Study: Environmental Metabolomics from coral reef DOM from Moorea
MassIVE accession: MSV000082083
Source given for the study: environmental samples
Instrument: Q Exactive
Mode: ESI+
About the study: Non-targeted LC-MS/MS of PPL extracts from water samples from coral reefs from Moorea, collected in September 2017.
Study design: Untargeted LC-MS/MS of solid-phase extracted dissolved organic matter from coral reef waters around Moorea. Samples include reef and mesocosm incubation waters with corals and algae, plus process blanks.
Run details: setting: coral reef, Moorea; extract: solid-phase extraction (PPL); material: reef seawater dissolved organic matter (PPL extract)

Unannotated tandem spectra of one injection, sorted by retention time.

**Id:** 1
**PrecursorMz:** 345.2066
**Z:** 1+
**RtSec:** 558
# m/z	RelativeIntensity
95.0857	37
105.0700	62
107.0856	37
119.0856	46
131.0857	49
143.0858	87
145.1013	51
157.1015	57
169.1013	53
171.0805	40
177.0912	85
183.1171	54
187.1121	38
199.1484	42
209.1327	100
227.1435	71
237.1277	41
255.1381	41
269.1536	39
285.1852	38
313.1801	38
345.2059	96
$$$$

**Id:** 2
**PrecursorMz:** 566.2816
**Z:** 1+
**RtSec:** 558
# m/z	RelativeIntensity
81.0702	5
87.0443	26
95.0857	7
101.0597	12
107.0858	6
109.1015	6
119.0705	9
135.0805	4
155.0705	100
159.1172	4
173.0815	20
187.0965	6
205.1075	9
241.1065	10
259.1178	21
291.1433	12
345.1551	7
377.1805	7
447.3493	5
$$$$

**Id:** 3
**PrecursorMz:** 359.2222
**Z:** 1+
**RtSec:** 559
# m/z	RelativeIntensity
81.0702	39
93.0701	35
95.0857	38
105.0701	33
107.0856	39
109.1014	94
119.0857	40
129.0184	100
143.0859	35
145.1013	54
157.1015	45
161.0965	31
171.1173	37
185.0816	46
189.0912	36
197.1327	41
201.0913	39
243.1385	50
253.1954	35
281.1902	38
299.2008	52
359.2207	68
$$$$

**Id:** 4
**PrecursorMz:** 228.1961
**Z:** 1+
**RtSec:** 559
# m/z	RelativeIntensity
81.0701	42
83.0857	37
93.0700	12
95.0856	100
97.0648	9
97.1012	28
105.0699	7
107.0856	7
109.1012	65
111.0804	10
119.0856	19
123.1168	9
133.1012	23
135.1168	6
137.0961	8
147.1168	13
149.1326	8
151.1482	11
175.1482	66
193.1587	26
211.1693	8
228.1959	10
$$$$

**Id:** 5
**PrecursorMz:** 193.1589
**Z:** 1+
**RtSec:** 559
# m/z	RelativeIntensity
79.0545	10
81.0701	29
83.0857	6
85.0649	5
91.0543	15
93.0700	26
95.0856	49
97.0649	8
105.0700	18
107.0856	20
109.1013	26
111.0805	8
119.0857	35
121.1013	11
123.0805	5
133.1013	39
135.1169	13
137.0962	6
147.1170	20
149.1327	21
175.1484	97
193.1588	100
$$$$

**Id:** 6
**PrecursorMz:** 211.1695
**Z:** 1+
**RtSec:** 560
# m/z	RelativeIntensity
79.0545	10
81.0701	49
83.0857	32
91.0543	14
93.0700	21
95.0856	100
97.0649	14
97.1012	25
105.0700	15
107.0856	13
109.1013	58
111.0805	9
119.0856	30
133.1013	32
135.1169	9
137.0962	9
147.1169	15
149.1326	12
151.1483	12
175.1483	61
193.1588	21
211.1696	13
$$$$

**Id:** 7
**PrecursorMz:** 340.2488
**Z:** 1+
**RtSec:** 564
# m/z	RelativeIntensity
81.0701	5
93.0700	8
95.0857	100
107.0858	7
109.1013	6
113.0963	10
119.0858	6
121.0649	5
121.1014	13
133.1013	7
135.0806	8
135.1170	7
157.1016	5
161.0964	8
181.1225	16
209.1173	15
229.1590	12
241.1953	5
269.1902	5
287.2006	37
305.2111	90
322.2531	5
$$$$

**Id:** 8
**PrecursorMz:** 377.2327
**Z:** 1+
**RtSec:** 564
# m/z	RelativeIntensity
81.0702	32
93.0700	15
95.0856	24
105.0701	22
107.0856	24
109.1014	67
119.0857	22
129.0184	100
131.0857	19
133.1015	18
143.0859	18
145.1013	27
147.1172	15
157.0134	17
157.1015	25
159.1171	18
163.0756	17
171.1173	17
173.1327	15
185.0813	55
185.1328	17
197.1329	21
$$$$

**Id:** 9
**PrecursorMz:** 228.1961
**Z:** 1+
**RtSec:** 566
# m/z	RelativeIntensity
81.0702	43
83.0858	40
93.0700	13
95.0857	100
97.0650	9
97.1013	28
105.0700	7
107.0857	8
109.1014	67
111.0806	11
119.0857	19
123.1169	8
133.1013	22
135.1169	7
137.0963	10
147.1170	13
149.1328	7
151.1484	13
175.1484	72
193.1590	29
211.1697	8
228.1962	13
$$$$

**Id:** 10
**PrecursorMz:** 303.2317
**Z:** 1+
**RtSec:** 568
# m/z	RelativeIntensity
81.0701	50
93.0700	43
95.0857	51
105.0701	44
107.0857	47
109.1013	55
111.0442	100
115.0755	81
119.0857	46
121.1014	41
129.0548	46
133.1013	48
143.0705	38
145.1014	53
157.1015	42
159.1172	48
161.0812	33
183.1171	33
201.1641	37
285.1851	36
285.2220	51
303.2317	60
$$$$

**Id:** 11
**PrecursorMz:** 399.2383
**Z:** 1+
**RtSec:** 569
# m/z	RelativeIntensity
79.0545	9
81.0702	24
83.0858	23
91.0545	7
93.0701	12
95.0857	16
97.1014	65
107.0857	25
109.1014	100
111.0806	8
119.0858	13
121.1015	9
125.0964	78
135.0808	10
137.0965	9
155.1068	10
171.1021	11
173.1177	23
189.1125	63
227.1282	72
339.1929	9
399.2373	59
$$$$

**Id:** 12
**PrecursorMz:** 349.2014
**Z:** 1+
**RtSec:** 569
# m/z	RelativeIntensity
81.0702	38
93.0700	34
95.0856	35
105.0700	45
107.0856	45
119.0857	49
131.0857	45
143.0858	71
145.1013	70
157.1014	100
159.1170	41
169.1014	51
171.1171	98
185.1326	50
199.1482	39
201.1639	33
211.1484	94
213.1640	91
229.1591	58
239.1435	34
257.1538	89
349.2009	76
$$$$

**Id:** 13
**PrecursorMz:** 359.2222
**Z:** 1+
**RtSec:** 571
# m/z	RelativeIntensity
81.0701	44
93.0700	39
95.0857	35
105.0701	49
107.0856	41
109.1014	100
119.0857	43
131.0857	48
133.1013	34
143.0858	47
145.1013	58
155.0856	40
157.1014	50
159.1171	42
169.1015	44
171.1171	40
183.1171	40
185.1327	39
197.1327	62
253.1955	34
281.1899	37
359.2213	45
$$$$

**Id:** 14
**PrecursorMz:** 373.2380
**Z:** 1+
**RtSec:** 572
# m/z	RelativeIntensity
99.0805	100
105.0699	37
119.0856	35
131.0856	41
143.0856	41
145.1012	38
155.0856	56
157.1013	49
159.1169	41
169.1013	63
171.1169	35
175.1118	39
183.1169	69
195.1169	34
197.1325	91
211.1481	47
221.1327	37
225.1280	47
225.1635	43
253.1950	54
263.1793	43
281.1898	90
$$$$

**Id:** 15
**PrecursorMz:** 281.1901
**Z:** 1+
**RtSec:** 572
# m/z	RelativeIntensity
81.0712	10
105.0700	12
119.0857	14
143.0857	11
145.1014	13
147.1170	14
155.0857	13
157.1015	12
159.1170	10
169.1013	17
171.1170	11
183.1171	17
195.1171	11
197.1327	22
207.1177	12
211.1483	10
221.1331	38
225.1279	21
239.1434	20
253.1953	23
263.1805	22
281.1889	100
$$$$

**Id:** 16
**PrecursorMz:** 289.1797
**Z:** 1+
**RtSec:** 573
# m/z	RelativeIntensity
105.0699	33
107.0856	23
119.0856	25
131.0856	44
133.1012	30
143.0856	21
145.1013	74
157.1013	23
159.1169	39
161.0962	24
169.1013	38
171.1169	21
187.1118	36
191.1067	20
197.1325	87
211.1483	69
215.1432	38
229.1588	75
239.1432	28
257.1536	100
271.1691	26
289.1808	40
$$$$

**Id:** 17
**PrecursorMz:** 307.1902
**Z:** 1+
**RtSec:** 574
# m/z	RelativeIntensity
81.0701	27
85.0649	56
95.0492	51
97.0649	30
105.0700	34
107.0856	47
119.0856	33
127.0754	98
131.0856	42
133.1012	51
135.1168	28
143.0856	25
145.1012	40
155.0705	58
157.1014	27
159.1169	24
169.1013	45
191.1067	27
197.1326	100
211.1483	70
229.1589	63
257.1537	60
$$$$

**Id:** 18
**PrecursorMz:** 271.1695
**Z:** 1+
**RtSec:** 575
# m/z	RelativeIntensity
85.0650	6
93.0700	4
105.0701	8
119.0857	8
143.0857	12
155.0857	12
157.1015	13
169.1014	24
182.1093	8
183.1172	9
195.1170	13
196.1251	4
197.0957	4
197.1327	100
211.1485	46
215.1071	4
221.1333	9
239.1435	22
271.1695	50
$$$$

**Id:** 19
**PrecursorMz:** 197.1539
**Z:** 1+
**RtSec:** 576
# m/z	RelativeIntensity
81.0701	5
83.0494	2
83.0858	4
95.0856	11
97.1013	4
107.0857	2
109.0649	5
109.1013	6
123.0806	14
126.0677	2
127.0755	10
133.1014	2
135.1172	2
137.0965	2
141.0910	5
151.1484	5
155.0857	2
165.0702	2
169.1016	2
179.1069	4
182.1090	2
197.1537	100
$$$$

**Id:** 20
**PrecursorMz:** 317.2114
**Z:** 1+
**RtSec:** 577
# m/z	RelativeIntensity
81.0701	10
93.0700	11
95.0856	20
105.0700	16
107.0856	12
109.1013	12
111.1169	15
119.0857	16
121.1013	10
131.0856	10
133.1013	17
143.0857	10
145.1013	31
151.0392	12
157.1014	11
159.1170	15
161.0963	11
189.0912	10
207.1018	100
243.1382	15
299.2005	29
317.2109	28
$$$$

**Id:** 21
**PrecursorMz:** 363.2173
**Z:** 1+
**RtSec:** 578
# m/z	RelativeIntensity
81.0701	14
93.0700	14
95.0856	20
105.0701	26
107.0856	16
119.0857	23
131.0857	16
133.1013	20
145.1014	24
157.1014	16
159.1171	13
171.1171	15
177.0912	16
191.1069	13
217.1227	15
267.1743	20
285.1849	33
295.1695	23
313.1797	100
331.1904	27
345.2063	17
363.2152	16
$$$$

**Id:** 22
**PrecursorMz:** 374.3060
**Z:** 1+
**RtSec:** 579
# m/z	RelativeIntensity
114.1279	1
149.0599	6
261.1851	24
292.2271	10
356.0711	1
374.3058	100
$$$$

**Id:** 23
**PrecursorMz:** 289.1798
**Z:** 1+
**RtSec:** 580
# m/z	RelativeIntensity
81.0701	10
95.0856	12
105.0700	16
106.0863	14
107.0849	12
119.0856	12
121.1013	11
131.0856	17
143.0857	11
145.1013	20
155.0856	14
157.1014	11
159.1170	23
169.1013	20
173.0963	15
187.1120	10
187.1481	15
197.1327	12
211.1483	20
215.1434	13
229.1590	100
257.1537	14
$$$$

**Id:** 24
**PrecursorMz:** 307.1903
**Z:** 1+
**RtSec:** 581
# m/z	RelativeIntensity
81.0701	20
95.0856	30
103.0390	37
105.0700	22
107.0856	51
119.0856	30
121.1013	40
125.0599	32
131.0856	26
133.1013	21
145.1013	38
157.1015	51
159.1170	100
167.0705	33
169.1011	24
187.1483	61
197.1327	63
211.1484	49
215.1434	58
229.1590	22
271.1695	19
289.1800	28
$$$$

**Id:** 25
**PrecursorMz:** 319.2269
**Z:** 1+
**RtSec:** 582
# m/z	RelativeIntensity
81.0701	40
93.0700	28
95.0856	42
105.0700	35
107.0857	43
109.1013	50
119.0857	42
121.1013	35
131.0857	29
133.1013	38
145.1014	48
147.1170	26
157.1015	29
159.1172	37
163.0756	22
171.1170	23
173.1328	23
199.1484	26
283.2058	24
284.1728	24
301.2166	53
319.2265	100
$$$$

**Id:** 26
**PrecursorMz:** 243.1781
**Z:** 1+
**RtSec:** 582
# m/z	RelativeIntensity
77.0058	5
81.0701	8
83.0857	5
91.0213	3
95.0856	10
97.1013	8
105.0370	3
107.0856	1
109.1013	10
111.1169	5
119.0527	3
121.1013	1
123.1169	9
133.0683	2
135.1168	1
137.1326	6
145.1013	1
169.1013	1
183.1171	1
193.1953	3
197.1327	2
243.1777	100
$$$$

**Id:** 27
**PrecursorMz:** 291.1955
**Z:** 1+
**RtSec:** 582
# m/z	RelativeIntensity
81.0701	32
97.0649	21
105.0700	19
107.0856	27
115.0755	26
119.0857	25
121.1013	30
133.1013	24
145.1013	100
157.1014	47
159.1171	35
163.1119	19
171.1170	32
197.1326	19
199.1483	38
213.1640	70
223.1484	34
231.1746	28
241.1589	95
259.1694	72
273.1850	66
291.1993	42
$$$$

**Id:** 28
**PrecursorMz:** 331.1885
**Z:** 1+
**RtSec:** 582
# m/z	RelativeIntensity
81.0701	12
93.0700	11
95.0856	12
105.0701	12
107.0857	12
109.1014	17
119.0856	15
131.0858	10
133.1013	11
143.0857	12
145.1013	16
157.1015	14
159.1170	12
169.1014	14
171.1174	14
181.0839	12
183.1172	13
185.1326	13
197.1326	15
209.1330	11
313.1795	17
331.1882	100
$$$$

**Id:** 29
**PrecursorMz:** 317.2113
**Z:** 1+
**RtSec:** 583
# m/z	RelativeIntensity
81.0701	12
93.0700	12
95.0856	24
105.0700	18
107.0855	12
109.1013	12
111.1169	17
119.0856	17
131.0856	10
133.1012	18
139.0391	11
143.0856	11
145.1013	39
151.0391	14
157.1013	12
159.1170	15
161.0962	12
189.0911	10
207.1018	100
243.1381	16
299.2003	29
317.2118	27
$$$$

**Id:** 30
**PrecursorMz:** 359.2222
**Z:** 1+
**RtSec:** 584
# m/z	RelativeIntensity
81.0701	35
93.0700	37
105.0700	44
107.0856	34
109.1013	77
119.0857	44
131.0857	42
143.0857	41
145.1013	50
155.0856	36
157.1014	58
159.1170	37
169.1014	43
171.1170	38
183.1170	43
197.1327	62
225.1279	40
243.1382	50
253.1954	42
281.1898	100
299.2001	52
359.2202	79
$$$$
